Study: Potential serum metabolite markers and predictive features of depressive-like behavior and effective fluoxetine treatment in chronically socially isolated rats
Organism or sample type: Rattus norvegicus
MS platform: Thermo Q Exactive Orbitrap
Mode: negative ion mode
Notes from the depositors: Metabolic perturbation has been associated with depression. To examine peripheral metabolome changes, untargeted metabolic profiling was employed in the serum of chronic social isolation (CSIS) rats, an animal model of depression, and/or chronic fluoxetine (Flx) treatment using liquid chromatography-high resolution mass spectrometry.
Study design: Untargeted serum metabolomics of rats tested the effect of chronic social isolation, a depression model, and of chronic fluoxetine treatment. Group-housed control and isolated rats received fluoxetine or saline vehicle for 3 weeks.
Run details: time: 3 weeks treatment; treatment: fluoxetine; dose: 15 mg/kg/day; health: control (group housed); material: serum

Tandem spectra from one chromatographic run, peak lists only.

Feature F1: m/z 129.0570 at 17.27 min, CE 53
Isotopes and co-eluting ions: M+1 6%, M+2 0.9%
84.9437 (999)
91.9757 (262)
129.0573 (325)

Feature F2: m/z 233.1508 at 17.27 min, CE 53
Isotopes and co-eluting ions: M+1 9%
50.3214 (867)
62.1355 (809)
73.9578 (810)
75.5721 (856)
100.2423 (843)
104.1893 (907)
136.3331 (952)
169.6807 (888)
192.3335 (960)
211.9493 (999)

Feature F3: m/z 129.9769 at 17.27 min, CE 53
61.9883 (999)
76.6241 (298)
77.4119 (298)
95.6747 (271)
98.6200 (279)
126.1190 (270)

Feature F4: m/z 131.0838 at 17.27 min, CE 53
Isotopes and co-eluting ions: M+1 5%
78.3213 (470)
82.0653 (461)
91.9743 (999)
96.7541 (442)

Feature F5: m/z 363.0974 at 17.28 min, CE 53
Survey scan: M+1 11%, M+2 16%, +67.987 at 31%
50.2095 (549)
53.3578 (536)
55.5864 (497)
58.7485 (578)
60.2240 (614)
63.5878 (689)
64.3557 (601)
71.5582 (680)
91.9763 (999)
116.3739 (703)
133.3908 (650)
139.5269 (769)
149.2656 (768)
199.0526 (691)
285.1337 (726)

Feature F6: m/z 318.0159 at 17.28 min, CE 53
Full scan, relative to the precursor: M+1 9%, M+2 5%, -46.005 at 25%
58.0472 (690)
91.9757 (999)
94.1277 (825)
228.8631 (938)

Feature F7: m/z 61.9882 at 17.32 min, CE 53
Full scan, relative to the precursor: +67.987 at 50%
61.9883 (999)

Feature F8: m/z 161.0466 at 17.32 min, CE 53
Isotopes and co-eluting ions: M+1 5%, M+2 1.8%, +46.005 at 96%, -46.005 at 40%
55.3220 (752)
63.3839 (784)
64.7754 (813)
91.9754 (999)
133.0599 (872)
155.5281 (939)

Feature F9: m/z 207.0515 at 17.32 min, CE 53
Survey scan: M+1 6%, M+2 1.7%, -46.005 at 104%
53.1440 (628)
62.1367 (596)
80.0493 (800)
91.5781 (666)
91.9760 (999)
111.3555 (816)
153.2484 (918)
157.7444 (884)
159.5241 (796)

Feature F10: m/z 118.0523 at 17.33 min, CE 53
56.2324 (437)
63.9304 (493)
64.3509 (494)
74.0249 (999)
91.7544 (601)

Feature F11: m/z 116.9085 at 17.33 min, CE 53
57.9634 (287)
59.0137 (368)
67.0023 (331)
71.0502 (391)
73.0299 (581)
91.9759 (347)
99.9271 (999)

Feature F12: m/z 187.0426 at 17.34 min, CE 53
53.9242 (300)
113.1368 (325)
115.0225 (985)
138.1302 (393)
187.0426 (999)
